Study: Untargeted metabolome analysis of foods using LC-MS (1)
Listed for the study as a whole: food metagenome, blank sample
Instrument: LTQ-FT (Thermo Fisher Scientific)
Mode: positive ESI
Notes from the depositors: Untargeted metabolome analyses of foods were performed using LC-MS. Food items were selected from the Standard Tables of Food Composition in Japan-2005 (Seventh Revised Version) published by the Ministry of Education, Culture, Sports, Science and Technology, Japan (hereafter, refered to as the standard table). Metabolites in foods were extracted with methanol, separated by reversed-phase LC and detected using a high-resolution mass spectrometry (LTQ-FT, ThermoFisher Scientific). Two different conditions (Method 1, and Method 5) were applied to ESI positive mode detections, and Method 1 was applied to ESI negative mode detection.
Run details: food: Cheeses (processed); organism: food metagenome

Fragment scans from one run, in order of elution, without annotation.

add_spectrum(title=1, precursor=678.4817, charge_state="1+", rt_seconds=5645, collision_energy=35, x=np.array([291.273,335.118,661.281]), intensity=np.array([8,4,100]))

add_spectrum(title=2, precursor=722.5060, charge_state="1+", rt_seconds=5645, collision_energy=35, x=np.array([291.284,705.348,706.432]), intensity=np.array([6,100,26]))

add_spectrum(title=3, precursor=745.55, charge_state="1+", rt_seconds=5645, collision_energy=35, x=np.array([601.419,602.465,603.699,604.552]), intensity=np.array([6,24,30,100]))

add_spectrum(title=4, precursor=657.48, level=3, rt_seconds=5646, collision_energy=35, x=np.array([429.836,474.646,488.186,598.522,639.739]), intensity=np.array([11,100,17,54,25]))

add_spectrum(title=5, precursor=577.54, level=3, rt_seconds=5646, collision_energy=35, x=np.array([191.227,205.294,221.373,237.319,239.023,240.054,245.154,246.384,263.248,264.381,298.366,302.138,319.552,320.432,321.457,502.540,503.560,520.476]), intensity=np.array([18,17,32,22,92,56,38,21,100,85,17,34,56,71,23,78,33,21]))

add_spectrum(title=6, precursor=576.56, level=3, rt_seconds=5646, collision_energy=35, x=np.array([163.086,175.244,189.062,216.456,219.247,238.977,240.209,263.162,264.167,265.328,297.306,314.391,319.210,320.335,322.459,502.732,519.390,520.651]), intensity=np.array([37,60,23,30,30,67,36,32,100,77,22,35,69,87,59,79,46,21]))

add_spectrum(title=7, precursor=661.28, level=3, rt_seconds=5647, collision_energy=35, x=np.array([221.277,235.196,247.338,265.196,279.288,291.354,299.246,309.157,317.184,335.133,353.047,469.119,485.297,529.383,535.229,573.389,617.400,643.071]), intensity=np.array([10,15,18,19,15,100,12,12,21,58,13,15,10,10,66,33,62,26]))

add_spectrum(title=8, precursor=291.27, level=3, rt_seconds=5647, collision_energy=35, x=np.array([84.818,121.150,146.968,165.166,177.016,247.328]), intensity=np.array([14,7,21,14,7,100]))

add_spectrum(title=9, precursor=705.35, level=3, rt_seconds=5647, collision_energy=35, x=np.array([246.841,279.154,281.274,291.114,309.168,317.060,335.328,343.349,353.111,387.363,397.216,441.293,485.473,491.144,573.256,617.368,661.447,687.424]), intensity=np.array([37,19,28,100,21,16,35,42,29,15,33,22,18,17,17,21,72,20]))

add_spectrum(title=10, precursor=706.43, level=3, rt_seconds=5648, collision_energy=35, x=np.array([216.988,224.309,289.436,291.388,299.108,316.811,335.107,362.811,378.685,469.364,485.672,491.473,563.522,580.078,600.221,617.835,661.251,662.418]), intensity=np.array([11,16,12,100,16,15,17,11,18,16,11,21,12,11,24,15,24,23]))

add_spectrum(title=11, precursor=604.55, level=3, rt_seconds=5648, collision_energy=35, x=np.array([218.066,245.298,264.309,265.332,266.292,267.113,268.258,279.166,304.636,321.507,322.347,323.260,339.440,340.581,395.324,416.604,512.484,531.023]), intensity=np.array([19,13,21,100,20,39,24,9,17,16,17,10,16,11,19,11,16,12]))

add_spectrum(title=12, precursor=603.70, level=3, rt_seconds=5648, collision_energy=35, x=np.array([175.350,263.250,265.289,266.238,319.535,322.747,530.077]), intensity=np.array([6,19,21,100,37,12,8]))

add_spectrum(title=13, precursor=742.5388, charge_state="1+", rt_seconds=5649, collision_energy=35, x=np.array([601.572,602.524]), intensity=np.array([74,100]))

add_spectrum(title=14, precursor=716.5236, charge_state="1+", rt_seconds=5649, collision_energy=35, x=np.array([575.687,576.701,577.637]), intensity=np.array([9,32,100]))

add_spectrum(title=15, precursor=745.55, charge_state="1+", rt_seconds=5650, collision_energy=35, x=np.array([602.746,603.799,604.619]), intensity=np.array([11,29,100]))

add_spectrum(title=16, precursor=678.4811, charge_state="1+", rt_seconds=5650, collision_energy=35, x=np.array([291.235,661.350,662.418]), intensity=np.array([6,100,42]))

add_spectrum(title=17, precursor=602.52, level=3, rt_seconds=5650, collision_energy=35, x=np.array([175.154,205.117,224.457,245.270,247.184,263.246,264.237,265.261,266.191,303.107,319.459,320.444,321.492,323.649,339.389,510.374,527.382,528.373]), intensity=np.array([13,16,14,22,52,39,13,100,33,12,61,17,19,15,26,13,29,24]))

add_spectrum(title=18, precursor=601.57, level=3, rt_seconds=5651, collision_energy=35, x=np.array([176.966,181.122,189.108,207.001,217.556,245.416,263.373,265.385,305.384,319.230,321.557,339.335,431.557,491.615,509.255,527.493]), intensity=np.array([6,6,12,6,4,10,26,100,11,24,8,7,9,5,4,24]))

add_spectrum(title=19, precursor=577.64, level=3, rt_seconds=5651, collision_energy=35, x=np.array([174.257,204.204,223.184,236.066,239.297,241.005,242.404,245.467,246.223,247.230,263.260,293.016,313.213,319.543,321.379,335.355,396.784,503.590]), intensity=np.array([31,25,48,23,31,26,26,47,19,100,55,23,19,57,36,20,19,26]))

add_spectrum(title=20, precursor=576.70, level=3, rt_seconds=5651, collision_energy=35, x=np.array([175.124,177.109,188.035,189.374,237.304,520.798]), intensity=np.array([100,15,18,32,45,41]))

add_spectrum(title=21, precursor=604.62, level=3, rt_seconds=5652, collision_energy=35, x=np.array([175.199,175.858,205.285,221.154,223.073,233.315,247.108,264.206,265.290,266.400,320.442,322.321,340.270,372.182,477.665,530.709,548.583,579.690]), intensity=np.array([27,23,14,17,14,24,15,29,93,20,100,13,91,41,27,37,32,56]))

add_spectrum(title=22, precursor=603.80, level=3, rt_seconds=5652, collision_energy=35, x=np.array([177.363,238.259,246.250,248.535,249.631,263.292,264.366,265.292,266.479,268.067,277.377,319.206,320.433,321.138,401.049,404.578,529.931]), intensity=np.array([15,58,76,44,22,87,51,86,95,26,14,25,100,24,20,35,17]))

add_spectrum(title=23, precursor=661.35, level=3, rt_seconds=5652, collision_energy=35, x=np.array([219.109,221.142,235.140,247.279,255.190,265.193,289.182,291.290,299.153,317.386,335.176,343.203,352.429,485.469,529.531,535.291,573.367,617.390]), intensity=np.array([10,18,16,14,14,10,9,100,15,8,57,13,12,10,19,43,45,37]))

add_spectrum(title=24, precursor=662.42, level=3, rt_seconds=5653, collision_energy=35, x=np.array([210.505,235.157,247.334,291.337,292.250,315.163,335.736,336.342,442.069,447.337,450.220,469.344,529.330,536.215,556.318,574.051,617.290,618.424]), intensity=np.array([18,37,16,100,67,18,21,38,17,20,24,19,19,58,21,38,63,68]))

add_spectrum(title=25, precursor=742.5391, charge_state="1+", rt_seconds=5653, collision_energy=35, x=np.array([601.548]), intensity=np.array([100]))

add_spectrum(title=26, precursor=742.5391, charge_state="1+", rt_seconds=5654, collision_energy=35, x=np.array([601.543,602.557]), intensity=np.array([100,29]))

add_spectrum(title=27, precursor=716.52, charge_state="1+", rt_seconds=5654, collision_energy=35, x=np.array([575.515]), intensity=np.array([100]))

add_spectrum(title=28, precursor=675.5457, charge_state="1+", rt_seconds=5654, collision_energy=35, x=np.array([657.506]), intensity=np.array([100]))

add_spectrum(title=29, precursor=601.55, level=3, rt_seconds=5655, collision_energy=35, x=np.array([174.736,189.207,203.169,235.236,245.206,247.232,263.186,265.322,301.273,319.322,321.352,323.432,335.316,339.208,509.659,527.735,545.563,565.480]), intensity=np.array([8,8,10,10,17,16,40,100,10,48,21,10,11,9,16,44,13,11]))

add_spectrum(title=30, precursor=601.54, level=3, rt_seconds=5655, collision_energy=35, x=np.array([180.921,191.164,203.295,231.196,235.298,247.154,249.380,259.311,263.352,265.305,292.337,301.361,319.310,327.259,339.506,509.690,527.656,545.594]), intensity=np.array([7,6,6,8,7,21,9,10,79,100,5,9,73,9,6,8,59,23]))

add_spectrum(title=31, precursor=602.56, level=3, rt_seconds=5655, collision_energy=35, x=np.array([189.260,199.267,245.303,246.360,247.208,249.359,263.231,264.177,265.303,266.298,319.369,320.420,321.370,322.322,339.427,509.606,527.489,528.465]), intensity=np.array([10,9,26,9,16,9,79,8,100,8,41,12,13,6,13,12,13,13]))

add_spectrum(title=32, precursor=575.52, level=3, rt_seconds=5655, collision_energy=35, x=np.array([189.327,199.302,207.256,213.108,219.445,221.077,238.982,245.243,249.157,259.392,263.263,301.194,313.439,317.481,319.272,335.191,445.381,501.542]), intensity=np.array([8,11,8,13,10,26,90,16,10,8,100,42,15,8,79,7,7,57]))

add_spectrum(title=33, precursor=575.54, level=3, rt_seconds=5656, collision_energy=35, x=np.array([175.134,185.191,189.047,193.020,217.165,221.102,235.364,239.060,244.889,245.495,263.196,297.423,301.283,313.293,319.351,361.443,483.506,501.576]), intensity=np.array([13,9,23,9,9,8,8,72,14,11,100,18,10,11,95,9,6,42]))

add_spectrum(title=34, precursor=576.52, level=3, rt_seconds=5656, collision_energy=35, x=np.array([163.167,175.293,177.285,193.154,202.985,221.118,239.109,245.165,263.221,264.405,283.185,295.490,301.351,319.299,335.448,501.702,502.757,519.626]), intensity=np.array([10,6,8,6,5,11,38,25,76,5,8,8,9,100,6,32,8,10]))

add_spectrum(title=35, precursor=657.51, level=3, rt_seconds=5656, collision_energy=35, x=np.array([184.063,459.477,474.277,516.603,598.421]), intensity=np.array([11,9,42,15,100]))

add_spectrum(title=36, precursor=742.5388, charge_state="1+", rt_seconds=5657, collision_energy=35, x=np.array([601.525]), intensity=np.array([100]))

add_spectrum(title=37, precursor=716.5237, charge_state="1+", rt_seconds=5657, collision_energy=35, x=np.array([575.504]), intensity=np.array([100]))

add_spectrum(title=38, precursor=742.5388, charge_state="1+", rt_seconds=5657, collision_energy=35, x=np.array([601.546,602.590]), intensity=np.array([100,86]))

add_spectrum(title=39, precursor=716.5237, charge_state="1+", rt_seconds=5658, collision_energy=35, x=np.array([575.516,576.503]), intensity=np.array([100,8]))

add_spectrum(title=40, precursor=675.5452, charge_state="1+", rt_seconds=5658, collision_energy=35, x=np.array([598.439,657.486]), intensity=np.array([6,100]))

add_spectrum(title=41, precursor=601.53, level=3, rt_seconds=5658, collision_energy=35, x=np.array([177.223,189.046,201.268,205.292,235.153,245.415,247.284,249.228,263.248,265.287,319.375,321.270,339.095,341.743,491.639,509.422,527.661,545.346]), intensity=np.array([7,7,9,6,22,18,11,7,61,100,55,21,8,7,7,14,39,11]))

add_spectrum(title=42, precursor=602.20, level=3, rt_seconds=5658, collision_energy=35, x=np.array([172.981,175.108,189.186,213.192,245.387,247.192,249.179,263.271,265.377,277.236,301.297,319.407,321.283,325.425,339.319,509.507,527.579,545.496]), intensity=np.array([9,11,13,10,12,30,9,92,100,6,6,71,20,5,17,11,54,14]))

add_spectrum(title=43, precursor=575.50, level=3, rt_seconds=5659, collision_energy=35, x=np.array([175.127,189.158,217.250,221.119,239.177,243.404,245.259,263.327,265.320,291.392,293.272,313.443,319.311,335.500,417.521,483.714,501.566,519.647]), intensity=np.array([11,19,7,10,52,10,22,100,6,17,7,12,64,6,8,7,40,6]))

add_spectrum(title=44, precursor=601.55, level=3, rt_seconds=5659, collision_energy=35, x=np.array([245.073,247.208,249.206,263.282,265.173,283.300,285.205,301.313,315.461,317.277,319.379,321.371,355.458,419.488,429.720,491.595,509.757,527.702]), intensity=np.array([9,8,9,55,100,8,20,22,7,7,24,9,8,11,8,8,15,12]))

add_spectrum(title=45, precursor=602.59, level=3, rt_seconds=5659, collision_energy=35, x=np.array([177.053,189.198,191.214,245.097,247.348,263.341,264.707,265.385,266.332,279.321,319.476,320.451,321.422,339.484,492.615,510.554,527.504,528.676]), intensity=np.array([9,17,10,13,15,100,20,91,9,12,97,20,12,10,10,11,24,26]))

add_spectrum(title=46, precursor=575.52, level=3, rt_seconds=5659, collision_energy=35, x=np.array([175.224,177.210,189.278,191.155,213.338,221.156,234.960,239.116,245.257,249.233,263.281,264.936,277.239,313.041,319.441,483.562,501.643,519.948]), intensity=np.array([13,7,8,5,6,8,6,49,16,7,100,8,8,7,66,9,44,7]))

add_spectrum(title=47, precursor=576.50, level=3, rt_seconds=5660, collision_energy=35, x=np.array([173.321,174.989,189.242,199.271,203.142,213.191,221.164,227.173,237.177,239.083,245.302,263.308,301.433,313.283,319.238,335.273,337.382,501.583]), intensity=np.array([7,8,13,10,11,8,8,15,8,76,31,100,12,9,75,8,7,46]))

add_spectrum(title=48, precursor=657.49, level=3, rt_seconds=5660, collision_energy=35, x=np.array([183.972,194.077,474.515,488.659,598.331,599.109]), intensity=np.array([40,22,37,10,100,5]))

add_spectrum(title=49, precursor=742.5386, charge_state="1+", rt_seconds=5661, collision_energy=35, x=np.array([601.565]), intensity=np.array([100]))

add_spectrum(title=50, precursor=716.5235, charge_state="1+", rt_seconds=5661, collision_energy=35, x=np.array([575.609]), intensity=np.array([100]))

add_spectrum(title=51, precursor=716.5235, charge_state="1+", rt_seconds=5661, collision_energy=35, x=np.array([575.504,576.539]), intensity=np.array([100,25]))

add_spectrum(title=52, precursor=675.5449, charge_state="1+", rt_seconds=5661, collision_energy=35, x=np.array([598.409,657.471]), intensity=np.array([5,100]))

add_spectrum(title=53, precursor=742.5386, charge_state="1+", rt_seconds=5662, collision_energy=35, x=np.array([601.503,602.677,603.644]), intensity=np.array([8,42,100]))

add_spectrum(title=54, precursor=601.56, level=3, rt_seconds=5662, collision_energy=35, x=np.array([175.181,205.202,221.185,245.227,247.343,249.344,255.258,263.214,265.281,301.251,303.502,319.279,323.397,335.393,339.301,415.636,509.632,527.538]), intensity=np.array([7,9,10,16,18,15,7,47,100,8,9,83,7,11,7,11,14,30]))

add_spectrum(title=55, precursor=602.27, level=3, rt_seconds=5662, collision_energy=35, x=np.array([175.135,177.155,191.192,193.318,199.121,205.326,243.318,245.253,247.214,263.252,265.342,283.426,319.327,321.392,323.442,339.144,509.732,527.671]), intensity=np.array([11,7,13,7,15,6,5,27,31,64,87,5,100,18,9,5,8,59]))

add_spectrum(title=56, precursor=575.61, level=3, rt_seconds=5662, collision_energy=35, x=np.array([165.020,175.151,191.182,205.062,221.153,239.154,245.195,257.261,263.298,295.368,297.612,301.374,313.112,319.270,361.593,389.595,501.579,519.565]), intensity=np.array([8,14,7,6,6,60,21,6,100,7,7,24,7,65,12,6,22,7]))

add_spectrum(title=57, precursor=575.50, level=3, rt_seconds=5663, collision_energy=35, x=np.array([175.048,188.897,201.103,203.075,221.030,235.335,237.399,239.038,245.289,249.305,263.285,265.236,297.619,313.384,319.291,335.365,483.638,501.545]), intensity=np.array([10,10,6,10,14,9,8,50,17,7,100,6,6,14,68,6,11,21]))

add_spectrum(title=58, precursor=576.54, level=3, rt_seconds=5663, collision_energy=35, x=np.array([163.146,172.971,175.015,177.207,189.248,221.248,235.214,239.135,243.411,245.179,263.215,277.190,301.459,319.340,320.405,483.597,501.545,519.704]), intensity=np.array([7,9,11,9,12,9,8,67,6,21,100,7,12,91,8,11,64,8]))

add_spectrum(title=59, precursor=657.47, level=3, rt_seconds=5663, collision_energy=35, x=np.array([199.984,393.607,474.574,488.520,506.935,598.447]), intensity=np.array([7,14,79,7,22,100]))

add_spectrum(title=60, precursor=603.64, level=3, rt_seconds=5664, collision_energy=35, x=np.array([171.008,173.165,175.096,177.946,206.040,250.428,256.140,264.062,265.236,266.181,267.381,303.855,320.437,323.273,339.355,340.195,529.567,547.523]), intensity=np.array([13,13,13,11,12,20,18,21,100,49,47,23,71,21,22,17,40,15]))

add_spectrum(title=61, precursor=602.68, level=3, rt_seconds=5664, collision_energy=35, x=np.array([198.335,232.305,238.050,245.388,246.193,262.233,262.919,264.837,266.348,267.470,510.606]), intensity=np.array([11,28,19,14,34,10,13,23,14,100,16]))

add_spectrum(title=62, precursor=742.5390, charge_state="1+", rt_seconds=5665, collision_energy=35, x=np.array([601.637,602.613,603.571]), intensity=np.array([14,72,100]))

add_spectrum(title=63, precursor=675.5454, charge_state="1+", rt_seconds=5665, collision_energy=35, x=np.array([598.674,657.522,658.507]), intensity=np.array([6,100,34]))

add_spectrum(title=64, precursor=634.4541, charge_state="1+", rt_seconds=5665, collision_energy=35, x=np.array([617.284]), intensity=np.array([100]))

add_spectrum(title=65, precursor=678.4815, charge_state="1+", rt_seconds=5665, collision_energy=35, x=np.array([291.257,335.162,617.450,661.271]), intensity=np.array([6,4,4,100]))

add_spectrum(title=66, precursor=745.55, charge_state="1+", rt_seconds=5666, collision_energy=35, x=np.array([602.527,603.495,604.553]), intensity=np.array([22,16,100]))

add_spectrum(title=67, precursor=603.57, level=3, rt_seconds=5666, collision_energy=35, x=np.array([219.528,242.392,250.377,261.140,263.040,264.138,265.458,266.291,267.064,302.588,304.478,319.076,320.306,321.464,339.325,340.427,511.476,529.740]), intensity=np.array([39,29,25,37,26,73,87,71,32,25,30,58,59,29,100,43,59,54]))

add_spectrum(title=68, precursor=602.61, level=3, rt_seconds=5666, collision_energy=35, x=np.array([161.436,263.304,266.299,320.065,339.187]), intensity=np.array([55,24,38,77,100]))

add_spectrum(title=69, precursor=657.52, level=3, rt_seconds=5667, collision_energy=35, x=np.array([278.562,474.576,556.246,582.472,598.555]), intensity=np.array([16,63,6,10,100]))

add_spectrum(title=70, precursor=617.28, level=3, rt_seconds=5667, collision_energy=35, x=np.array([211.159,220.906,247.295,265.077,279.277,291.180,299.049,305.268,309.047,317.145,335.192,359.388,367.177,403.308,491.233,529.394,573.409,598.924]), intensity=np.array([18,12,18,14,12,100,13,10,9,16,68,12,12,13,73,34,31,14]))

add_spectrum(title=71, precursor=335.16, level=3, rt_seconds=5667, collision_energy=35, x=np.array([110.218,247.231,299.575]), intensity=np.array([4,100,9]))

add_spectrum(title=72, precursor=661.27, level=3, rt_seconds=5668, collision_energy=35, x=np.array([221.300,235.126,247.146,265.139,291.355,299.225,309.377,315.219,317.126,323.019,335.164,485.302,529.208,535.423,573.347,601.407,616.844,643.317]), intensity=np.array([29,14,23,8,100,18,22,9,30,27,44,15,8,55,25,13,10,23]))

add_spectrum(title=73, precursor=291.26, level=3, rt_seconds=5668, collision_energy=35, x=np.array([120.934,135.456,147.018,149.111,163.220,165.018,177.221,221.745,229.243,247.300,249.609]), intensity=np.array([23,12,19,7,17,26,24,5,19,100,9]))

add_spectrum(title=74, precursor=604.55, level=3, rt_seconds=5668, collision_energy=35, x=np.array([191.049,225.299,236.239,247.525,248.209,250.624,265.184,266.174,287.239,307.612,317.268,320.275,339.642,340.383,486.522,494.598,510.541,529.766]), intensity=np.array([27,21,17,18,17,26,51,77,87,41,59,68,19,100,19,17,35,35]))
